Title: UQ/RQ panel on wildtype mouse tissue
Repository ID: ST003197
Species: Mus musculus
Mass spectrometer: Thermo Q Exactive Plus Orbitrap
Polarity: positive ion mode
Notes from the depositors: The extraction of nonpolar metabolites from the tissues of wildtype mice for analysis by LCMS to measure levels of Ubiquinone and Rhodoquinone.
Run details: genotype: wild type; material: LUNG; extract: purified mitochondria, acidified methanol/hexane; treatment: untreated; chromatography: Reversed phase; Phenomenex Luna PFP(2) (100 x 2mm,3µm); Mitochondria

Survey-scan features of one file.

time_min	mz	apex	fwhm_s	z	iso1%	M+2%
8.80	967.670	1.6e4	2	-	-	-
8.80	814.639	1.5e4	5	-	-	-
8.80	946.721	1.5e4	18	-	-	-
8.80	643.516	1.3e4	4	-	-	-
8.81	832.641	1.4e4	8	-	-	-
8.81	892.691	1.3e4	1	-	-	-
8.82	719.549	1.3e4	6	-	-	-
8.82	733.558	1.3e4	2	-	-	-
8.82	717.553	1.3e4	14	-	-	-
8.82	730.557	1.8e4	1	-	-	-
8.83	879.619	2.4e4	2	1	67	42
8.83	920.719	1.7e4	1	-	-	-
8.83	730.435	1.7e4	1	-	-	-
8.83	884.688	1.4e4	1	-	-	-
8.83	858.670	1.2e4	3	-	-	-
8.83	749.541	1.3e4	9	-	-	-
8.83	786.598	1.3e4	6	-	-	-
8.83	899.740	1.4e4	3	-	-	-
8.83	733.544	1.3e4	5	-	-	-
8.84	774.586	1.5e4	2	-	-	-
8.84	648.472	1.3e4	2	-	-	-
8.84	811.564	1.3e4	6	-	-	-
8.84	880.604	1.4e4	1	-	-	-
8.84	735.538	1.2e4	3	-	-	-
8.85	677.482	1.6e4	4	-	-	-
8.85	746.562	1.5e4	13	-	-	-
8.85	682.486	1.9e4	9	-	-	-
8.85	649.441	1.9e4	10	-	-	-
8.85	748.558	1.8e4	1	-	-	-
8.85	710.510	1.7e4	5	-	-	-
8.85	841.675	1.4e4	3	-	-	-
8.85	730.562	2.0e4	4	-	-	-
8.85	659.510	1.5e4	7	-	-	-
8.85	907.850	1.3e4	2	-	-	-
8.85	699.408	1.3e4	5	-	-	-
8.86	611.618	2.8e4	133	-	-	-
8.86	700.557	1.7e4	7	-	-	-
8.86	762.562	1.5e4	5	-	-	-
8.86	721.499	1.4e4	15	-	-	-
8.86	884.684	2.0e4	3	-	-	-
8.86	861.603	1.6e4	1	-	-	-
8.86	924.759	1.4e4	1	1	79	-
8.86	907.684	2.0e4	1	-	-	-
8.86	913.723	2.0e4	5	-	-	-
8.86	935.696	1.8e4	1	-	-	-
8.86	767.526	1.8e4	3	-	-	-
8.86	751.521	1.6e4	3	-	-	-
8.86	907.865	1.6e4	3	-	-	-
8.86	836.572	1.5e4	1	-	-	-
8.86	775.575	1.4e4	5	-	-	-
8.86	701.408	3.6e4	29	-	-	-
8.86	788.896	2.8e4	67	-	-	-
8.86	792.591	2.2e4	8	-	-	-
8.86	836.581	1.8e4	9	-	-	-
8.86	880.617	1.7e4	2	-	-	-
8.86	643.526	1.5e4	2	-	-	-
8.86	832.631	1.4e4	3	-	-	-
8.87	767.533	1.9e4	11	-	-	-
8.87	788.612	1.8e4	9	-	-	-
8.87	776.577	1.7e4	20	-	-	-
8.87	673.540	1.6e4	3	-	-	-
8.87	780.561	1.3e4	2	-	-	-
8.87	935.714	1.5e4	1	-	-	-
8.87	693.469	1.3e4	4	-	-	-
8.87	731.489	2.2e4	14	-	-	-
8.87	789.899	1.8e4	66	-	-	-
8.87	744.582	1.5e4	15	-	-	-
8.87	941.718	1.3e4	4	-	-	-
8.87	775.582	1.4e4	1	-	-	-
8.87	733.550	1.3e4	2	-	-	-
8.88	870.711	2.7e4	4	-	-	-
8.88	899.747	1.8e4	3	-	-	-
8.88	643.519	1.3e4	2	-	-	-
8.88	892.688	1.3e4	10	-	-	-
8.88	758.571	1.2e4	5	-	-	-
8.88	677.478	1.5e4	2	-	-	-
8.88	652.635	1.3e4	18	-	-	-
8.88	730.545	1.8e4	2	-	-	-
8.89	673.530	1.4e4	1	-	-	-
8.89	854.579	1.3e4	1	-	-	-
8.89	792.576	1.6e4	3	-	-	-
8.89	791.553	1.4e4	2	-	-	-
8.89	933.693	1.3e4	5	1	56	-
8.90	883.676	2.2e4	4	-	-	-
8.90	605.418	2.2e4	64	-	-	-
8.90	868.696	1.7e4	13	-	-	-
8.90	935.701	1.6e4	1	-	-	-
8.90	814.643	1.5e4	6	1	71	65
8.90	666.471	1.3e4	1	-	-	-
8.90	790.586	1.3e4	5	-	-	-
8.90	733.560	1.5e4	1	-	-	-
8.90	648.471	1.4e4	9	-	-	-
8.91	649.444	1.9e4	5	-	-	-
8.91	935.714	1.8e4	1	-	-	-
8.91	918.701	1.6e4	7	-	-	-
8.91	819.594	1.5e4	11	-	-	-
8.91	943.722	1.4e4	2	1	72	-
8.91	724.514	1.3e4	9	-	-	-
8.91	883.686	1.6e4	1	-	-	-
8.92	793.585	1.9e4	1	-	-	-
8.92	767.534	1.5e4	1	-	-	-
8.92	629.503	1.6e4	15	-	-	-
8.92	727.463	2.0e4	35	-	-	-
8.93	792.588	1.7e4	1	-	-	-
8.93	659.509	1.6e4	14	-	-	-
8.93	886.687	1.3e4	1	-	-	-
8.94	751.522	1.8e4	3	-	-	-
8.94	791.546	1.7e4	3	-	-	-
8.94	677.479	1.6e4	1	-	-	-
8.94	733.545	1.4e4	8	-	-	-
8.94	794.610	1.3e4	2	-	-	-
8.94	854.590	1.3e4	6	-	-	-
8.94	872.722	1.3e4	4	-	-	-
8.94	762.559	1.5e4	10	-	-	-
8.95	669.427	2.5e4	16	-	-	-
8.95	682.492	1.7e4	2	-	-	-
8.95	861.602	1.4e4	10	-	-	-
8.95	923.769	2.9e4	3	-	-	-
8.95	835.571	2.2e4	8	-	-	-
8.95	793.596	1.8e4	3	-	-	-
8.95	937.722	1.7e4	4	1	58	-
8.95	767.531	1.7e4	9	-	-	-
8.95	837.587	1.5e4	6	1	74	-
8.95	949.634	1.4e4	2	-	-	-
8.95	775.578	1.3e4	2	-	-	-
8.95	761.577	1.3e4	8	-	-	-
8.95	673.536	1.6e4	6	-	-	-
8.95	705.512	1.5e4	10	-	-	-
8.95	777.588	1.3e4	4	-	-	-
8.95	645.508	1.9e4	10	-	-	-
8.96	789.610	1.3e4	2	-	-	-
8.96	645.501	2.1e4	1	1	29	-
8.97	792.580	1.7e4	3	-	-	-
8.98	814.643	1.4e4	4	-	-	-
8.98	905.617	1.3e4	4	-	-	-
8.98	701.408	3.0e4	8	-	-	-
8.98	907.661	2.0e4	9	-	-	-
8.98	611.355	1.6e4	3	1	32	-
8.98	643.521	1.4e4	9	-	-	-
8.98	791.555	1.3e4	3	-	-	-
8.98	631.549	3.7e4	5	1	28	-
8.98	686.424	3.6e4	21	-	-	-
8.98	879.608	2.7e4	22	1	54	-
8.98	935.704	2.2e4	4	-	-	-
8.98	870.714	2.0e4	6	-	-	-
8.98	937.718	1.9e4	1	-	-	-
8.98	748.554	1.8e4	6	-	-	-
8.98	899.739	1.6e4	4	-	-	-
8.98	836.581	1.6e4	6	-	-	-
8.98	858.666	1.5e4	12	-	-	-
8.98	905.631	1.4e4	2	-	-	-
8.98	757.458	1.4e4	1	-	-	-
8.98	951.651	1.2e4	1	-	-	-
8.99	788.610	1.9e4	3	-	-	-
8.99	776.585	1.5e4	1	-	-	-
9.00	793.586	1.6e4	1	-	-	-
9.00	777.579	1.4e4	20	-	-	-
9.00	619.432	1.2e4	4	-	-	-
9.00	788.612	1.9e4	5	-	-	-
9.00	899.751	1.5e4	2	-	-	-
9.01	792.590	2.0e4	2	-	-	-
9.01	934.883	1.8e4	9	-	-	-
9.01	907.674	1.7e4	3	-	-	-
9.01	693.474	1.2e4	2	-	-	-
9.01	614.487	2.8e4	40	-	-	-
9.01	661.504	2.2e4	26	1	40	-
9.01	793.600	1.8e4	3	-	-	-
9.01	775.581	1.5e4	4	-	-	-
9.02	730.558	1.7e4	2	-	-	-
9.02	656.525	1.6e4	53	-	-	-
9.02	730.565	2.1e4	5	-	-	-
9.02	704.523	1.5e4	1	-	-	-
9.03	748.556	1.8e4	3	-	-	-
9.03	935.720	1.6e4	1	-	-	-
9.03	774.586	1.5e4	7	-	-	-
9.03	913.722	1.5e4	2	-	-	-
9.03	776.574	1.5e4	2	-	-	-
9.03	937.718	1.4e4	2	-	-	-
9.03	881.641	1.2e4	2	-	-	-
9.03	638.641	2.2e4	1	-	-	-
9.03	639.617	1.3e4	6	-	-	-
9.04	811.556	1.3e4	2	-	-	-
9.04	649.442	1.9e4	7	-	-	-
9.04	645.501	1.9e4	2	-	-	-
9.04	746.560	1.5e4	5	-	-	-
9.05	933.688	1.7e4	14	-	-	-
9.05	907.664	2.0e4	2	-	-	-
9.05	617.471	1.6e4	51	-	-	-
9.05	775.582	1.5e4	1	-	-	-
9.05	689.532	1.5e4	3	-	-	-
9.05	700.551	1.4e4	2	-	-	-
9.05	727.463	1.9e4	13	-	-	-
9.05	648.471	1.3e4	1	-	-	-
9.05	643.518	1.2e4	5	-	-	-
9.05	909.693	3.1e4	45	-	-	-
9.05	796.528	2.3e4	28	-	-	-
9.05	863.618	2.2e4	9	1	46	-
9.05	867.695	2.2e4	3	-	-	-
9.05	913.718	1.9e4	3	-	-	-
9.05	912.718	1.9e4	11	-	-	-
9.05	935.700	1.8e4	3	1	72	-
9.05	792.579	1.8e4	3	-	-	-
9.05	677.478	1.6e4	7	-	-	-
9.05	891.694	1.5e4	2	-	-	-
9.05	880.611	1.5e4	3	-	-	-
9.05	744.579	1.5e4	3	-	-	-
9.05	733.561	1.4e4	2	-	-	-
9.05	902.685	1.4e4	2	-	-	-
9.05	633.456	1.3e4	11	-	-	-
9.05	761.584	1.3e4	3	-	-	-
9.06	748.547	2.0e4	1	-	-	-
9.06	751.528	1.8e4	6	-	-	-
9.06	892.687	1.6e4	7	-	-	-
9.06	899.740	1.3e4	3	-	-	-
9.06	905.618	1.3e4	4	-	-	-
9.06	814.643	1.3e4	4	-	-	-
9.07	767.537	1.8e4	1	-	-	-
9.07	907.658	2.0e4	8	-	-	-
9.07	899.757	1.3e4	1	-	-	-
9.07	701.409	2.8e4	10	-	-	-
9.07	870.713	2.0e4	7	-	-	-
9.07	624.604	1.5e4	18	-	-	-
9.07	645.509	1.6e4	1	-	-	-
9.07	719.554	1.3e4	5	-	-	-
9.08	775.574	1.4e4	5	-	-	-
9.08	915.706	1.3e4	1	-	-	-
9.08	693.471	1.5e4	6	-	-	-
9.09	819.591	1.2e4	1	-	-	-
9.09	707.488	1.4e4	12	-	-	-
9.09	774.585	1.6e4	6	-	-	-
9.10	886.702	1.3e4	11	-	-	-
9.10	922.733	2.5e4	2	-	-	-
9.10	726.455	2.0e4	38	-	-	-
9.10	880.610	1.7e4	1	-	-	-
9.10	918.700	1.6e4	9	-	-	-
9.10	814.651	1.3e4	2	-	-	-
9.10	673.535	1.6e4	7	-	-	-
9.11	767.531	1.6e4	3	-	-	-
9.11	891.690	1.4e4	1	-	-	-
9.11	686.423	3.2e4	4	-	-	-
9.11	788.609	1.9e4	13	-	-	-
9.11	761.584	1.3e4	2	-	-	-
9.11	883.678	2.1e4	17	-	-	-
9.11	682.485	1.9e4	18	-	-	-
9.11	649.442	1.8e4	5	-	-	-
9.11	775.578	1.6e4	8	-	-	-
9.11	943.722	1.5e4	2	-	-	-
9.11	703.541	1.5e4	2	-	-	-
9.11	868.691	1.3e4	1	-	-	-
9.11	706.510	1.2e4	5	-	-	-
9.12	880.621	1.6e4	2	-	-	-
9.12	891.677	1.6e4	3	-	-	-
9.12	811.559	1.5e4	4	-	-	-
9.12	790.584	1.3e4	8	-	-	-
9.12	905.618	1.3e4	2	-	-	-
9.12	836.581	1.8e4	9	-	-	-
9.12	645.514	1.3e4	2	-	-	-
9.12	804.605	1.2e4	6	-	-	-
9.12	751.524	2.1e4	6	-	-	-
9.12	731.490	2.0e4	14	-	-	-
9.12	899.741	1.3e4	2	-	-	-
9.13	885.697	1.8e4	6	-	-	-
9.13	793.596	1.7e4	2	-	-	-
9.13	814.639	1.2e4	3	-	-	-
9.13	911.712	3.0e4	13	-	-	-
9.13	922.736	2.9e4	5	-	-	-
9.13	669.426	2.6e4	20	-	-	-
9.13	732.557	2.5e4	24	-	-	-
9.13	879.608	2.4e4	7	-	-	-
9.13	917.704	2.3e4	39	-	-	-
9.13	730.423	2.3e4	9	-	-	-
9.13	796.528	2.3e4	7	-	-	-
9.13	748.552	2.2e4	10	-	-	-
9.13	677.484	2.0e4	10	-	-	-
9.13	935.702	2.0e4	4	-	-	-
9.13	871.721	1.9e4	6	-	-	-
9.13	774.448	1.9e4	3	-	-	-
9.13	913.717	1.8e4	8	-	-	-
9.13	601.467	1.7e4	12	-	-	-
9.13	924.772	1.6e4	2	-	-	-
9.13	868.698	1.5e4	7	-	-	-
9.13	854.583	1.4e4	11	-	-	-
9.13	687.408	1.4e4	1	-	-	-
9.13	837.587	1.3e4	10	-	-	-
9.13	929.721	1.3e4	1	-	-	-
9.13	757.459	1.2e4	1	-	-	-
9.13	791.547	1.6e4	11	-	-	-
9.13	746.560	1.5e4	17	-	-	-
9.13	648.473	1.4e4	2	-	-	-
9.14	659.512	1.5e4	7	-	-	-
9.14	925.750	1.2e4	3	-	-	-
9.15	832.629	1.5e4	7	-	-	-
9.15	886.694	1.2e4	2	-	-	-
9.15	673.527	1.4e4	2	-	-	-
9.15	719.548	1.6e4	3	-	-	-
9.15	836.576	1.5e4	1	-	-	-
9.15	939.736	1.5e4	15	-	-	-
9.16	730.565	2.2e4	15	-	-	-
9.16	686.544	2.1e4	20	-	-	-
9.16	758.572	1.4e4	9	-	-	-
9.16	934.685	1.3e4	1	-	-	-
9.16	751.519	1.8e4	4	-	-	-
9.16	777.587	1.2e4	1	1	42	-
9.17	701.399	2.1e4	1	-	-	-
9.17	891.690	2.0e4	3	-	-	-
9.17	673.537	1.6e4	2	-	-	-
9.17	700.560	1.5e4	8	-	-	-
9.17	858.674	1.5e4	2	-	-	-
9.17	832.644	1.4e4	1	-	-	-
9.17	819.589	1.3e4	1	-	-	-
9.17	928.709	1.3e4	2	-	-	-
9.17	937.721	2.2e4	10	1	47	-
9.17	710.505	1.7e4	2	-	-	-
9.17	912.713	1.7e4	5	-	-	-
9.17	884.692	1.7e4	2	-	-	-
9.17	880.610	1.7e4	2	-	-	-
9.17	793.603	1.6e4	3	-	-	-
9.17	622.439	1.3e4	2	-	-	-
9.17	693.475	1.3e4	1	-	-	-
9.17	886.711	1.3e4	1	-	-	-
9.18	686.432	3.0e4	2	-	-	-
9.18	686.544	2.2e4	15	-	-	-
9.18	638.640	2.1e4	1	-	-	-
9.18	935.718	1.7e4	2	-	-	-
9.18	924.755	1.6e4	2	-	-	-
9.19	730.553	2.1e4	3	-	-	-
9.19	819.599	1.7e4	8	-	-	-
9.19	918.703	1.6e4	3	-	-	-
9.19	847.628	1.4e4	1	-	-	-
9.20	710.515	1.7e4	1	-	-	-
9.20	648.464	1.3e4	3	-	-	-
9.20	863.609	1.3e4	1	-	-	-
9.20	864.641	1.2e4	1	-	-	-
9.20	899.746	1.3e4	3	-	-	-
9.20	706.509	1.3e4	9	-	-	-
9.20	733.545	1.2e4	7	-	-	-
9.21	796.520	1.9e4	1	-	-	-
9.21	643.519	1.4e4	14	-	-	-
9.21	710.504	1.5e4	2	-	-	-
9.22	701.401	2.4e4	1	-	-	-
9.22	751.530	1.8e4	2	-	-	-
9.22	753.511	2.2e4	10	-	-	-
9.22	601.466	1.8e4	3	-	-	-
9.22	883.673	1.8e4	1	-	-	-
9.22	884.688	1.7e4	12	-	-	-
9.22	619.428	1.5e4	1	-	-	-
9.22	924.759	1.4e4	2	-	-	-
9.22	814.641	1.3e4	19	-	-	-
9.22	818.605	1.3e4	9	-	-	-
9.22	871.723	1.7e4	4	1	56	-
9.22	649.446	1.7e4	2	-	-	-
9.23	935.700	1.7e4	1	-	-	-
9.23	643.365	1.4e4	2	-	-	-
9.23	832.644	1.4e4	2	-	-	-
9.23	717.555	1.5e4	17	-	-	-
9.23	633.464	1.3e4	2	-	-	-
9.23	792.586	2.1e4	12	-	-	-
9.23	744.577	1.4e4	1	-	-	-
9.23	667.642	1.4e4	25	-	-	-
9.23	913.720	1.3e4	3	-	-	-
9.23	925.757	1.3e4	6	-	-	-
9.24	841.669	1.2e4	5	-	-	-
9.24	774.582	1.5e4	6	-	-	-
9.24	731.485	1.6e4	1	-	-	-
9.24	788.615	1.5e4	2	1	73	-
9.25	731.493	2.1e4	14	-	-	-
9.25	883.675	1.6e4	2	-	-	-
9.25	793.597	2.0e4	5	-	-	-
9.25	744.581	1.4e4	10	-	-	-
9.25	629.503	1.9e4	19	-	-	-
9.25	619.437	1.3e4	6	-	-	-
9.26	762.561	1.6e4	24	-	-	-
9.26	730.553	1.7e4	2	-	-	-
9.26	935.724	1.4e4	1	-	-	-
9.26	922.738	2.6e4	4	-	-	-
9.26	858.667	1.5e4	7	-	-	-
9.26	863.616	1.5e4	5	-	-	-
9.26	648.473	1.4e4	5	-	-	-
9.26	666.640	2.4e4	2	-	-	-
9.26	639.616	1.2e4	2	-	-	-
9.27	751.522	2.0e4	3	-	-	-
9.27	601.473	1.5e4	1	-	-	-
9.27	918.702	1.3e4	8	-	-	-
9.27	905.618	1.3e4	4	-	-	-
9.27	724.516	1.2e4	21	-	-	-
9.27	935.700	1.8e4	3	1	59	-
9.27	933.696	1.5e4	3	-	-	-
9.27	880.605	1.4e4	3	-	-	-
9.27	639.409	1.3e4	10	-	-	-
9.27	649.438	1.9e4	3	-	-	-
9.27	943.713	1.3e4	8	-	-	-
9.28	659.512	1.5e4	4	-	-	-
9.28	677.479	1.7e4	4	-	-	-
9.28	731.482	1.7e4	2	-	-	-
9.28	700.560	1.5e4	1	-	-	-
9.28	892.688	1.5e4	11	-	-	-
9.28	645.505	2.2e4	34	-	-	-
9.29	686.424	3.3e4	10	-	-	-
9.29	701.410	2.9e4	5	-	-	-
9.29	817.448	2.4e4	10	-	-	-
